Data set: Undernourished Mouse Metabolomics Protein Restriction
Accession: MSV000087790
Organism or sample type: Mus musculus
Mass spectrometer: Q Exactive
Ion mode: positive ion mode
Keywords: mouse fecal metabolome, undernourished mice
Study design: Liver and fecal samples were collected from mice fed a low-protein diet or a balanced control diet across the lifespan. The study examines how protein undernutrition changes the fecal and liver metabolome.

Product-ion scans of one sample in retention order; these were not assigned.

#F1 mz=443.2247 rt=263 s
Major (> 25 %): [443.2222, 425.2122, 313.1115, 206.1210, 107.0508, 72.0818]
Minor (≤ 25 %): [426.1989, 355.1223, 354.1392, 323.0956, 312.1281, 295.2043, 277.1946, 271.1008, 193.0528, 185.1684, 180.1043, 177.0573, 165.0573, 163.0776, 149.0619, 145.0301, 140.8927, 137.0621, 133.0340, 130.1244, 124.0778, 121.0665, 120.0826, 102.0928, 98.0615, 87.0280, 86.0976, 70.0662, 61.0118, 55.0553]

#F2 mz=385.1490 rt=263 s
Major (> 25 %): [303.1748, 180.1046, 124.0776]
Minor (≤ 25 %): [260.1303, 220.1366, 162.0935, 138.0933, 136.1144, 134.0984, 121.0904, 120.0826, 110.0981, 107.0509, 106.0668, 96.0822, 81.0709, 72.0818]

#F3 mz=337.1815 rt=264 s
Major (> 25 %): [182.0839, 164.0730, 136.0777]
Minor (≤ 25 %): [214.1099, 196.0999, 124.0776, 96.0822, 86.0614, 79.0554]

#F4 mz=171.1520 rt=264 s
Major (> 25 %): [171.1516, 89.0722, 83.0867, 72.0454, 55.0553]
Minor (≤ 25 %): [148.9791, 139.0150, 125.0980, 111.0822, 100.1134, 93.0716, 89.9412, 86.0978, 79.0551, 69.0711]

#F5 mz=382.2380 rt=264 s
Major (> 25 %): [182.0839, 164.0730, 136.0778, 120.0826]
Minor (≤ 25 %): [337.1802, 305.1540, 249.1261, 221.1307, 214.1099, 204.2597, 199.1833, 187.1470, 177.0799, 176.1095, 176.0767, 175.1212, 158.0982, 150.0603, 124.0774, 121.0859, 103.0554, 102.0566, 91.0554, 86.0976, 70.0663, 61.0118, 56.0505]

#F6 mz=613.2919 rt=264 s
Major (> 25 %): [498.2959, 480.2841, 462.2735, 337.2571, 126.0238, 86.0977, 70.0661]
Minor (≤ 25 %): [516.3062, 398.1597, 329.1047, 319.2471, 301.1108, 227.1825, 227.1458, 225.1662, 213.1667, 209.1358, 208.0669, 199.1510, 185.1357, 183.1186, 164.0732, 159.1195, 157.1038, 145.1033, 137.0616, 131.0873, 120.0828, 119.0873, 107.0869, 105.0715, 95.0868, 93.0712, 79.0553, 72.0818, 55.0553]

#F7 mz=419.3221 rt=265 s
Major (> 25 %): [149.0255, 85.1025, 71.0866, 57.0710]
Minor (≤ 25 %): [344.3756, 320.1749, 210.1168, 193.1013, 180.1046, 127.1500, 124.0773, 121.0303, 86.0980]

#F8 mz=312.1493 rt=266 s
Major (> 25 %): [312.1484, 124.0776]
Minor (≤ 25 %): [294.1375, 276.1270, 252.1263, 248.1318, 234.1158, 222.1160, 212.1315, 206.1204, 194.1205, 192.1044, 184.0997, 167.0966, 166.0888, 164.1093, 149.0619, 138.0934, 127.0407, 126.0934, 125.0853, 123.0696, 121.0666, 110.0979, 110.0617, 106.0669, 101.0250, 96.0822, 95.0869, 93.0711, 87.0454, 81.0710, 81.0583, 79.0554, 73.0295, 55.0189]

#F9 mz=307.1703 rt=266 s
Major (> 25 %): [182.0840, 166.0888, 164.0730, 138.0934, 136.0778, 124.0776]
Minor (≤ 25 %): [307.1705, 303.8967, 289.1576, 269.9527, 243.1159, 184.0995, 170.0836, 152.0726, 140.0729, 126.0932, 122.0620, 109.0661, 97.1024, 97.0665, 96.0822, 96.0456, 95.0870, 93.0712, 91.0554, 81.0710, 81.0586, 79.0554, 68.0505, 67.0553, 55.0553]

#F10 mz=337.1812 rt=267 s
Major (> 25 %): [182.0839, 164.0730, 136.0778]
Minor (≤ 25 %): [124.0776, 122.0621, 96.0821, 79.0555]

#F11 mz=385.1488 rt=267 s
Major (> 25 %): [303.1746, 180.1045, 124.0775]
Minor (≤ 25 %): [179.0963, 162.0937, 138.0934, 136.1139, 134.0986, 121.0904, 120.0826, 110.0981, 96.0822]

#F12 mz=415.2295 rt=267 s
Major (> 25 %): [415.2284, 267.1740, 250.1472, 237.1632, 220.1365, 137.0618, 107.0507, 72.0819]
Minor (≤ 25 %): [249.1629, 219.1519, 199.1834, 179.0730, 178.0896, 151.0779, 149.0619, 121.0667, 114.0937, 89.1085, 86.0976, 70.0662, 55.0553]
